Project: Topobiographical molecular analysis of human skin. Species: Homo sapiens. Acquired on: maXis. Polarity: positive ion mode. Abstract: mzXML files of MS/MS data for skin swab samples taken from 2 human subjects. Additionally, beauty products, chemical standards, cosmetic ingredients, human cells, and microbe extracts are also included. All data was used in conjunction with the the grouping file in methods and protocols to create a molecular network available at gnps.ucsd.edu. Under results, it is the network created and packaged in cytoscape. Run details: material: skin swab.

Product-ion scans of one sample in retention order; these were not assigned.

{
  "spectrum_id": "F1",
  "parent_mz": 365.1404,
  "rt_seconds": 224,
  "mz": [105.074, 147.981, 151.042, 167.065, 181.017, 188.099, 191.141, 195.061, 196.106, 210.110, 225.107, 231.133, 237.089, 243.093, 249.146, 267.156, 305.175, 307.152, 327.107, 329.203, 329.235, 349.209, 363.174, 363.207, 365.136],
  "int": [9, 9, 9, 9, 8, 9, 9, 11, 9, 8, 7, 8, 9, 9, 8, 11, 9, 8, 9, 8, 9, 5, 9, 10, 100]
}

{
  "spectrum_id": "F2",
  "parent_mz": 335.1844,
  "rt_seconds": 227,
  "mz": [106.058, 120.079, 132.997, 133.103, 149.079, 150.063, 151.104, 154.942, 167.090, 187.067, 187.982, 200.077, 211.076, 211.131, 219.174, 231.139, 235.082, 272.157, 273.068, 277.111, 283.114, 285.138, 290.177, 292.113, 333.165, 335.183],
  "int": [9, 18, 11, 9, 13, 8, 11, 10, 9, 10, 11, 9, 9, 9, 9, 9, 10, 24, 9, 9, 10, 9, 8, 11, 13, 100]
}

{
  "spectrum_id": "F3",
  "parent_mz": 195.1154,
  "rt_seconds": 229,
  "mz": [93.069, 105.031, 115.052, 119.085, 125.035, 137.034, 139.053, 153.064, 159.052, 159.112, 175.145, 177.102, 195.114],
  "int": [5, 5, 5, 5, 7, 5, 5, 6, 6, 5, 3, 11, 100]
}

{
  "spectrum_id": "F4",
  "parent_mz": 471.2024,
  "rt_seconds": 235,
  "mz": [114.085, 119.046, 119.087, 122.032, 125.988, 130.042, 139.036, 153.071, 157.065, 159.077, 165.091, 175.073, 204.093, 207.075, 207.123, 227.028, 231.115, 233.107, 251.121, 253.082, 253.145, 261.108, 263.106, 267.099, 277.127, 277.192, 281.157, 301.142, 309.146, 310.147, 311.150, 355.241, 360.223, 437.222, 455.184, 469.234],
  "int": [8, 13, 8, 8, 8, 8, 11, 8, 8, 6, 7, 7, 7, 10, 7, 7, 8, 8, 7, 7, 7, 24, 9, 8, 7, 8, 7, 8, 100, 32, 15, 9, 9, 7, 6, 17]
}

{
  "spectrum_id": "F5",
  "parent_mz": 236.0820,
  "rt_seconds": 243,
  "mz": [93.990, 100.987, 105.033, 111.042, 113.056, 117.092, 119.003, 120.995, 123.014, 135.082, 141.022, 145.015, 151.142, 154.193, 155.071, 163.027, 163.074, 163.898, 171.008, 176.029, 181.047, 185.049, 195.111, 205.165, 208.063, 211.921, 214.085, 217.106, 219.150, 223.115, 224.081, 225.085, 234.074, 236.079],
  "int": [3, 2, 7, 2, 3, 10, 3, 3, 2, 2, 3, 4, 2, 2, 13, 2, 70, 2, 3, 2, 3, 3, 2, 3, 3, 2, 5, 4, 2, 2, 2, 2, 2, 100]
}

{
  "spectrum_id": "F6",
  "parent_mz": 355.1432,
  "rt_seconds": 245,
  "mz": [107.085, 121.000, 124.045, 133.104, 155.069, 163.027, 178.995, 183.137, 190.130, 193.125, 195.100, 203.136, 211.131, 214.079, 227.117, 236.080, 236.129, 237.083, 245.065, 246.072, 258.107, 263.149, 271.091, 273.065, 291.075, 307.036, 307.186, 317.144, 319.229, 335.210, 352.198, 353.200, 353.234, 355.141],
  "int": [6, 6, 7, 7, 6, 7, 7, 6, 6, 7, 7, 7, 6, 7, 4, 100, 8, 6, 6, 6, 6, 8, 7, 5, 11, 6, 7, 7, 6, 5, 6, 6, 6, 7]
}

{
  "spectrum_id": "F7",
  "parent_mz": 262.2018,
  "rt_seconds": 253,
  "mz": [109.098, 143.048, 169.015, 181.988, 185.154, 199.119, 235.130, 260.101],
  "int": [44, 51, 58, 49, 100, 49, 42, 51]
}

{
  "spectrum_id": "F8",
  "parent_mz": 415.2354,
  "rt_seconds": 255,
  "mz": [97.098, 103.052, 106.032, 109.100, 125.026, 127.071, 134.058, 135.082, 149.093, 151.078, 153.089, 167.033, 171.101, 189.112, 190.114, 191.113, 227.126, 237.156, 244.157, 247.068, 259.092, 261.115, 274.084, 290.182, 297.091, 297.126, 321.207, 334.243, 342.159, 345.229, 365.228, 381.229, 397.228, 401.181, 413.306, 415.232],
  "int": [6, 7, 5, 5, 5, 5, 6, 5, 5, 5, 6, 7, 24, 12, 5, 5, 25, 5, 5, 5, 8, 6, 6, 5, 6, 5, 5, 5, 5, 5, 5, 5, 13, 5, 5, 100]
}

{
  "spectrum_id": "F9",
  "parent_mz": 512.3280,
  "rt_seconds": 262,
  "mz": [95.019, 105.070, 113.105, 123.073, 125.091, 137.060, 144.094, 153.047, 177.091, 183.068, 183.985, 184.066, 188.877, 200.068, 201.079, 201.127, 215.061, 217.066, 219.092, 237.100, 245.037, 269.101, 273.157, 307.147, 327.184, 340.245, 345.193, 346.135, 351.206, 352.134, 363.204, 364.203, 367.173, 471.290, 489.304, 490.297],
  "int": [8, 7, 8, 8, 7, 7, 7, 7, 8, 18, 7, 7, 10, 7, 16, 7, 7, 8, 21, 17, 8, 7, 7, 11, 8, 7, 25, 7, 7, 7, 100, 12, 11, 8, 11, 11]
}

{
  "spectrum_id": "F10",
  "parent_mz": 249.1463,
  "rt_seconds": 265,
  "mz": [142.075, 177.125, 189.086, 190.932, 214.097, 225.044, 231.087, 247.128, 249.143],
  "int": [6, 6, 4, 6, 6, 6, 8, 43, 100]
}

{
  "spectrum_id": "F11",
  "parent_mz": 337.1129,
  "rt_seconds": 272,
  "mz": [121.102, 139.116, 140.053, 163.146, 167.107, 169.079, 179.147, 193.155, 197.115, 203.109, 207.095, 211.071, 218.994, 226.121, 234.053, 239.163, 295.022, 335.174, 335.213],
  "int": [87, 79, 83, 83, 83, 79, 79, 100, 83, 83, 83, 67, 96, 79, 83, 100, 92, 67, 79]
}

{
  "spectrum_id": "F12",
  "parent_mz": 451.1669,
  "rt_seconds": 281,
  "mz": [98.107, 98.981, 129.019, 133.088, 147.020, 147.114, 155.085, 175.015, 211.973, 212.132, 221.156, 223.091, 227.043, 231.074, 243.124, 271.150, 287.199, 327.120, 327.192, 331.133, 338.121, 375.190, 377.086, 378.088, 387.193, 395.098, 396.107, 399.232, 419.199, 428.034, 433.152, 434.156, 437.330, 448.186, 449.249, 451.163],
  "int": [7, 7, 8, 8, 10, 13, 7, 20, 9, 7, 7, 7, 7, 10, 9, 8, 8, 7, 7, 10, 9, 7, 10, 7, 21, 18, 9, 13, 7, 9, 26, 8, 8, 7, 13, 100]
}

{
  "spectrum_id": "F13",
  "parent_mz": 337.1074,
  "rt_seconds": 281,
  "mz": [127.111, 151.095, 151.112, 168.137, 175.149, 220.087, 227.100, 235.115, 259.085, 264.072, 279.060, 281.060, 317.243, 335.176, 335.219],
  "int": [16, 15, 15, 18, 15, 20, 15, 17, 15, 17, 16, 15, 15, 10, 100]
}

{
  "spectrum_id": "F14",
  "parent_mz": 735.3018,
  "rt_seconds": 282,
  "mz": [105.064, 167.084, 188.102, 193.121, 203.097, 219.080, 219.103, 243.136, 247.164, 273.203, 309.074, 310.186, 336.194, 365.142, 368.184, 376.219, 386.973, 387.243, 393.225, 408.236, 410.243, 417.987, 466.674, 501.181, 508.256, 512.293, 551.313, 572.397, 591.224, 621.269, 632.374, 661.392, 691.298, 714.329, 733.416, 735.295],
  "int": [8, 8, 10, 8, 9, 8, 8, 9, 9, 8, 10, 8, 8, 8, 8, 8, 8, 8, 9, 8, 8, 8, 11, 8, 8, 8, 12, 8, 8, 9, 9, 8, 12, 10, 13, 100]
}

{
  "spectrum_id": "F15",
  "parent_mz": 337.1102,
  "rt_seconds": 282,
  "mz": [121.067, 135.119, 138.068, 148.071, 216.144, 223.090, 225.023, 236.205, 253.155, 280.268, 295.128, 296.081, 312.118, 314.049, 316.281, 317.278, 320.157, 320.232, 334.299, 335.188, 335.219, 335.302],
  "int": [20, 19, 24, 18, 20, 14, 19, 28, 18, 18, 31, 20, 19, 19, 38, 19, 21, 20, 18, 18, 100, 35]
}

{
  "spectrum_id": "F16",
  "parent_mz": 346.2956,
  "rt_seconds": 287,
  "mz": [95.086, 99.045, 111.040, 113.060, 120.993, 121.100, 147.119, 149.023, 155.067, 164.076, 213.164, 224.087, 227.199, 228.201, 229.205, 233.096, 240.231, 246.100, 256.258, 258.088, 265.108, 273.193, 278.122, 280.108, 291.196, 293.208, 295.223, 317.208, 322.117, 323.117, 324.118, 327.218, 329.213, 329.722, 344.128, 346.293],
  "int": [3, 3, 3, 3, 2, 3, 3, 3, 3, 3, 3, 2, 70, 16, 4, 3, 3, 3, 2, 3, 3, 2, 3, 2, 4, 3, 3, 3, 10, 6, 3, 2, 3, 3, 33, 100]
}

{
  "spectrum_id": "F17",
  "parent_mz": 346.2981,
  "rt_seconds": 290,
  "mz": [91.061, 124.050, 164.076, 173.115, 209.116, 226.101, 227.199, 228.204, 231.106, 241.240, 251.188, 254.165, 293.222, 313.662, 327.114, 328.078, 346.295],
  "int": [6, 6, 4, 7, 5, 7, 92, 10, 7, 6, 6, 7, 8, 7, 6, 6, 100]
}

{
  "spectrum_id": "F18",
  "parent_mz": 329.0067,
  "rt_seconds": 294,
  "mz": [98.983, 100.985, 105.032, 107.050, 119.083, 126.062, 129.062, 147.080, 149.020, 149.058, 155.107, 156.112, 159.097, 165.088, 174.990, 176.988, 179.003, 189.024, 195.130, 198.116, 201.195, 238.232, 244.086, 251.000, 252.011, 252.997, 255.177, 265.213, 268.273, 273.124, 279.230, 285.279, 286.278, 294.282, 297.122, 327.188],
  "int": [100, 8, 10, 5, 5, 5, 6, 7, 5, 18, 5, 5, 5, 6, 52, 33, 6, 10, 6, 6, 5, 6, 5, 17, 5, 17, 5, 7, 5, 12, 13, 14, 7, 9, 7, 20]
}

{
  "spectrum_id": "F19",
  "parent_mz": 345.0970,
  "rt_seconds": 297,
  "mz": [105.031, 107.037, 111.082, 144.051, 151.105, 151.154, 163.074, 163.107, 164.072, 172.042, 175.080, 175.107, 185.111, 187.086, 193.047, 193.116, 203.066, 216.044, 228.201, 231.067, 240.229, 250.998, 251.074, 259.058, 261.086, 261.157, 273.068, 273.117, 279.203, 289.059, 298.052, 307.252, 316.139, 327.077, 330.074, 345.098],
  "int": [28, 8, 8, 7, 10, 8, 38, 9, 8, 8, 9, 7, 8, 8, 8, 8, 8, 10, 9, 20, 14, 7, 8, 17, 8, 8, 10, 8, 7, 9, 9, 8, 8, 10, 8, 100]
}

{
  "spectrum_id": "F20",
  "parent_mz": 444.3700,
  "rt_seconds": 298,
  "mz": [91.055, 95.089, 99.043, 109.100, 121.098, 131.082, 135.121, 147.078, 194.109, 211.134, 231.096, 253.145, 263.224, 264.241, 267.112, 293.211, 307.255, 308.298, 309.147, 323.257, 325.275, 332.181, 411.263, 427.266, 442.351, 444.369],
  "int": [15, 6, 7, 7, 8, 7, 7, 7, 7, 7, 7, 7, 11, 7, 7, 5, 14, 8, 7, 9, 16, 7, 6, 5, 30, 100]
}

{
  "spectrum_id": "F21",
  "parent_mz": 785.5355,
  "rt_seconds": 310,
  "mz": [212.208, 268.262, 269.265, 270.265, 371.326, 372.328, 373.331, 437.191],
  "int": [3, 100, 22, 3, 92, 23, 3, 4]
}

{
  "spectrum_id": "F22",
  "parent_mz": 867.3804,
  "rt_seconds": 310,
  "mz": [105.076, 109.062, 133.104, 137.060, 147.099, 159.002, 195.122, 209.128, 239.092, 268.262, 269.267, 274.160, 283.147, 303.115, 335.305, 393.301, 409.268, 412.239, 437.187, 446.853, 447.259, 451.254, 451.305, 452.232, 452.304, 453.166, 453.748, 454.171, 454.344, 455.168, 455.277, 456.185, 457.309, 579.338, 628.220, 865.536],
  "int": [4, 4, 4, 5, 3, 5, 4, 3, 4, 6, 2, 4, 3, 3, 4, 3, 2, 4, 4, 3, 3, 6, 5, 3, 5, 100, 2, 28, 3, 13, 3, 3, 3, 3, 3, 2]
}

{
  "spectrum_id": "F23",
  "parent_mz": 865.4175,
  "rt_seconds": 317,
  "mz": [110.068, 111.043, 111.119, 113.054, 119.087, 127.073, 133.100, 140.082, 155.069, 156.071, 173.081, 175.072, 181.047, 199.098, 213.094, 217.104, 218.109, 245.152, 249.119, 282.950, 328.168, 337.190, 355.009, 356.182, 364.857, 383.263, 389.226, 396.936, 405.253, 425.266, 443.276, 479.378, 626.145, 643.093, 773.385, 839.134],
  "int": [14, 36, 15, 13, 16, 27, 14, 13, 100, 23, 83, 15, 14, 18, 15, 35, 18, 17, 15, 17, 14, 13, 13, 15, 13, 15, 13, 15, 19, 13, 17, 15, 15, 14, 15, 16]
}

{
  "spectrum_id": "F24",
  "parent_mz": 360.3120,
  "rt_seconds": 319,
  "mz": [95.084, 105.033, 107.089, 109.106, 114.088, 127.068, 127.110, 130.959, 132.100, 147.118, 150.059, 163.073, 163.102, 164.079, 173.097, 175.007, 175.096, 180.069, 197.018, 201.148, 213.036, 221.147, 233.050, 255.226, 256.226, 263.075, 275.079, 277.134, 307.273, 323.174, 338.184, 343.250, 344.236, 360.310],
  "int": [8, 20, 6, 6, 7, 6, 6, 7, 21, 6, 6, 100, 6, 12, 7, 6, 6, 6, 6, 10, 6, 6, 7, 7, 6, 6, 5, 6, 8, 6, 7, 11, 5, 79]
}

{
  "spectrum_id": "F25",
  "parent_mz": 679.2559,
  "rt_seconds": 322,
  "mz": [107.085, 133.083, 143.095, 149.060, 172.130, 177.115, 185.119, 187.108, 213.068, 214.053, 219.127, 253.072, 277.217, 292.215, 293.211, 298.041, 337.103, 338.101, 347.130, 351.657, 355.879, 365.133, 366.144, 367.140, 368.152, 368.184, 386.051, 387.056, 412.696, 441.051, 519.206, 524.158, 526.731, 616.876, 641.355, 663.347],
  "int": [5, 5, 5, 5, 6, 5, 6, 5, 6, 6, 5, 5, 5, 5, 5, 5, 47, 15, 5, 5, 5, 100, 21, 9, 5, 5, 6, 5, 5, 6, 7, 5, 5, 5, 5, 5]
}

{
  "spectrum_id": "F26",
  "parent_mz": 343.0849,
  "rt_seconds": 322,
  "mz": [105.033, 122.102, 128.967, 149.059, 150.060, 150.979, 151.061, 153.990, 156.985, 163.074, 164.082, 168.988, 177.003, 189.109, 190.985, 194.975, 195.008, 198.979, 204.972, 209.071, 212.144, 222.987, 226.214, 227.124, 265.012, 266.020, 267.013, 269.011, 282.034, 283.026, 291.196, 313.156, 325.204, 341.087, 341.240, 343.083],
  "int": [100, 12, 11, 97, 21, 28, 9, 10, 9, 22, 15, 9, 10, 10, 9, 12, 12, 11, 14, 12, 10, 10, 10, 12, 15, 17, 23, 12, 11, 29, 10, 11, 27, 17, 10, 80]
}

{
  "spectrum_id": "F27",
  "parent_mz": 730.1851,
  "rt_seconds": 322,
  "mz": [101.947, 105.033, 117.088, 133.086, 149.059, 150.066, 163.112, 179.001, 197.012, 215.022, 242.015, 253.158, 267.060, 268.071, 271.173, 278.022, 285.067, 295.008, 295.220, 309.040, 337.205, 339.109, 361.156, 371.052, 380.152, 416.064, 417.069, 434.076, 435.079, 436.081, 453.248, 460.190, 484.261, 573.806, 694.379, 730.188],
  "int": [7, 11, 7, 9, 33, 16, 7, 12, 15, 16, 7, 7, 10, 7, 7, 7, 7, 7, 7, 7, 7, 7, 7, 7, 7, 50, 17, 100, 19, 9, 7, 7, 7, 8, 7, 7]
}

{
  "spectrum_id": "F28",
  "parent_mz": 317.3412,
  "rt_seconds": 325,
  "mz": [105.032, 106.034, 149.059, 150.063, 168.163, 179.187, 179.970, 197.112, 199.119, 275.191, 307.928, 308.183],
  "int": [26, 4, 100, 18, 5, 4, 4, 4, 4, 4, 4, 4]
}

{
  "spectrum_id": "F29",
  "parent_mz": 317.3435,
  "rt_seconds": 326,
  "mz": [95.082, 97.100, 98.107, 105.034, 106.038, 109.098, 123.114, 132.092, 139.032, 141.958, 149.058, 150.062, 151.064, 165.125, 172.073, 175.117, 182.097, 193.152, 199.133, 202.078, 207.183, 231.090, 245.225, 248.896, 253.110, 263.036, 263.230, 282.181, 315.194],
  "int": [3, 4, 5, 30, 10, 4, 3, 4, 4, 5, 100, 10, 6, 3, 4, 4, 3, 5, 5, 4, 3, 5, 3, 4, 4, 4, 3, 4, 3]
}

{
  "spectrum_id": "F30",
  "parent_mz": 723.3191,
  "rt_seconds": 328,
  "mz": [127.080, 127.111, 131.089, 149.062, 155.100, 159.027, 169.103, 175.112, 196.123, 225.165, 227.057, 234.077, 267.148, 276.146, 285.180, 310.929, 328.240, 334.210, 335.220, 337.104, 338.107, 339.251, 340.266, 345.202, 385.219, 397.205, 404.245, 405.226, 409.197, 410.205, 415.248, 421.254, 425.254, 528.626, 537.310, 645.310],
  "int": [5, 4, 8, 4, 5, 4, 4, 5, 4, 4, 4, 4, 4, 4, 4, 4, 4, 4, 4, 100, 21, 10, 4, 8, 5, 4, 4, 8, 12, 9, 5, 4, 4, 4, 4, 7]
}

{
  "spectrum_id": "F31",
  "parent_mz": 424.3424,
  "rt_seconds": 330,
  "mz": [104.051, 105.068, 125.097, 141.116, 164.073, 167.107, 172.940, 191.107, 211.082, 215.043, 221.118, 223.127, 238.125, 282.131, 305.247, 306.246, 341.133, 359.141, 364.150, 382.157, 383.204, 400.174, 424.342],
  "int": [6, 6, 6, 6, 6, 6, 5, 7, 6, 6, 6, 7, 7, 6, 36, 13, 11, 9, 12, 7, 7, 8, 100]
}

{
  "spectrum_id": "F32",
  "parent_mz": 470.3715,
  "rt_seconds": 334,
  "mz": [117.089, 119.083, 128.146, 133.087, 157.130, 165.022, 168.111, 171.175, 177.112, 178.113, 209.151, 212.048, 215.201, 216.202, 221.134, 239.131, 250.146, 259.226, 260.225, 265.168, 269.208, 270.914, 299.206, 300.141, 311.220, 321.265, 327.200, 328.204, 344.298, 409.311, 453.342, 454.136, 454.345, 455.353, 468.256, 470.368],
  "int": [5, 5, 5, 22, 6, 5, 6, 14, 9, 8, 5, 4, 39, 8, 8, 5, 4, 8, 4, 6, 5, 4, 5, 8, 5, 6, 25, 5, 5, 9, 100, 6, 29, 6, 7, 43]
}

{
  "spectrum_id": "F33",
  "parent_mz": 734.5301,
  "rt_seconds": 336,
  "mz": [109.100, 117.087, 127.145, 133.082, 157.084, 172.178, 177.111, 199.158, 227.133, 258.149, 259.226, 278.221, 293.198, 309.183, 361.217, 371.901, 391.205, 399.227, 421.250, 429.067, 429.257, 435.336, 446.248, 453.332, 459.265, 520.335, 566.372, 573.342, 591.354, 717.496, 718.500, 719.475, 719.512, 732.457, 732.517, 734.526],
  "int": [2, 2, 2, 7, 2, 2, 3, 2, 2, 2, 3, 2, 2, 3, 3, 3, 3, 2, 2, 3, 2, 3, 2, 2, 2, 2, 2, 2, 2, 10, 5, 3, 3, 4, 4, 100]
}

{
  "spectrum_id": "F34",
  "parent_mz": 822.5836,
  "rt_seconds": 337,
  "mz": [129.089, 131.073, 133.088, 175.088, 177.115, 191.143, 309.193, 353.194, 358.193, 363.156, 370.802, 378.236, 437.215, 477.261, 480.694, 481.277, 482.845, 485.281, 502.776, 511.349, 535.322, 614.065, 618.369, 632.429, 650.237, 653.872, 737.443, 745.357, 761.510, 763.443, 803.488, 805.549, 807.545, 816.909, 819.483, 822.576],
  "int": [8, 7, 17, 7, 7, 7, 5, 6, 6, 5, 7, 6, 6, 7, 9, 6, 9, 7, 7, 5, 6, 7, 6, 6, 8, 6, 6, 6, 6, 6, 5, 4, 6, 9, 6, 100]
}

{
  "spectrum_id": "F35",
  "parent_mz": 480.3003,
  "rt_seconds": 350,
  "mz": [107.083, 109.067, 141.116, 161.125, 164.127, 189.052, 191.182, 197.124, 201.003, 209.151, 244.087, 247.011, 251.119, 253.142, 279.110, 281.247, 282.250, 297.033, 307.231, 310.242, 317.204, 400.348, 401.333, 424.197, 441.335, 444.989, 464.414, 465.751, 475.122, 477.325, 477.830, 480.297],
  "int": [6, 8, 9, 7, 22, 7, 8, 7, 8, 7, 12, 7, 9, 7, 7, 81, 17, 7, 7, 7, 7, 7, 5, 7, 6, 8, 7, 9, 7, 6, 11, 100]
}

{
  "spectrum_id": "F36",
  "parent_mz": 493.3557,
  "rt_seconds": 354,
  "mz": [97.096, 130.166, 133.084, 146.096, 161.117, 166.094, 177.111, 236.171, 241.135, 276.152, 318.211, 322.238, 335.272, 346.220, 387.764, 455.353, 462.817, 476.317, 484.839, 484.909, 484.966, 485.337, 485.841, 486.337, 486.450, 487.316, 487.815, 488.327, 488.822, 490.339, 491.358, 493.352],
  "int": [5, 5, 10, 5, 5, 5, 14, 5, 5, 5, 5, 5, 5, 5, 5, 5, 5, 6, 75, 5, 5, 48, 14, 9, 5, 45, 15, 5, 5, 19, 7, 100]
}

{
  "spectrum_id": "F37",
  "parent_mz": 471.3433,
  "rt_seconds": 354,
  "mz": [102.065, 173.100, 221.135, 229.214, 273.240, 297.191, 298.169, 321.739, 344.258, 362.223, 365.784, 373.210, 384.231, 384.736, 393.245, 395.223, 410.876, 429.302, 432.141, 437.227, 449.733, 451.269, 454.305, 462.826, 463.326, 463.497, 463.826, 464.331, 465.138, 465.303, 465.804, 466.215, 466.309, 468.363, 469.278, 471.339],
  "int": [7, 6, 10, 12, 9, 6, 7, 7, 7, 7, 8, 7, 12, 13, 18, 13, 7, 6, 7, 7, 7, 7, 7, 76, 46, 7, 22, 9, 7, 51, 26, 7, 15, 9, 7, 100]
}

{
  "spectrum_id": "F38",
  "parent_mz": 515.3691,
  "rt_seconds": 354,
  "mz": [133.087, 134.093, 146.089, 177.107, 193.113, 245.140, 268.166, 274.183, 276.152, 289.176, 295.688, 305.147, 314.216, 343.753, 362.117, 391.150, 428.260, 436.777, 437.274, 437.772, 454.700, 477.356, 484.844, 493.789, 494.275, 506.852, 507.353, 507.855, 509.327, 510.327, 512.388, 512.784, 513.126, 513.289, 513.386, 515.363],
  "int": [12, 5, 7, 6, 5, 5, 5, 5, 5, 5, 6, 6, 6, 6, 9, 7, 5, 7, 10, 11, 5, 5, 5, 7, 5, 47, 33, 14, 11, 5, 10, 5, 6, 5, 11, 100]
}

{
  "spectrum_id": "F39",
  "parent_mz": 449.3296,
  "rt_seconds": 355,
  "mz": [111.071, 133.081, 168.104, 188.104, 197.121, 199.124, 229.215, 230.227, 236.165, 243.149, 262.170, 265.168, 273.241, 309.179, 316.012, 324.229, 344.259, 362.218, 362.724, 363.222, 365.145, 370.732, 371.242, 419.291, 430.906, 432.303, 440.813, 441.312, 441.814, 443.289, 443.792, 444.286, 446.312, 447.253, 447.316, 449.323],
  "int": [4, 9, 4, 7, 4, 6, 4, 4, 4, 8, 4, 7, 6, 4, 4, 4, 4, 15, 6, 4, 8, 12, 4, 4, 4, 5, 100, 29, 18, 34, 18, 6, 18, 4, 12, 22]
}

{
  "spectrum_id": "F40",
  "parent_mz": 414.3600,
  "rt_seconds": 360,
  "mz": [102.063, 114.096, 132.100, 160.001, 181.119, 196.099, 205.114, 222.151, 227.193, 231.060, 309.277, 310.281, 349.208, 369.165, 369.219, 398.311, 414.357],
  "int": [7, 6, 15, 7, 8, 9, 7, 7, 8, 6, 21, 9, 6, 7, 7, 7, 100]
}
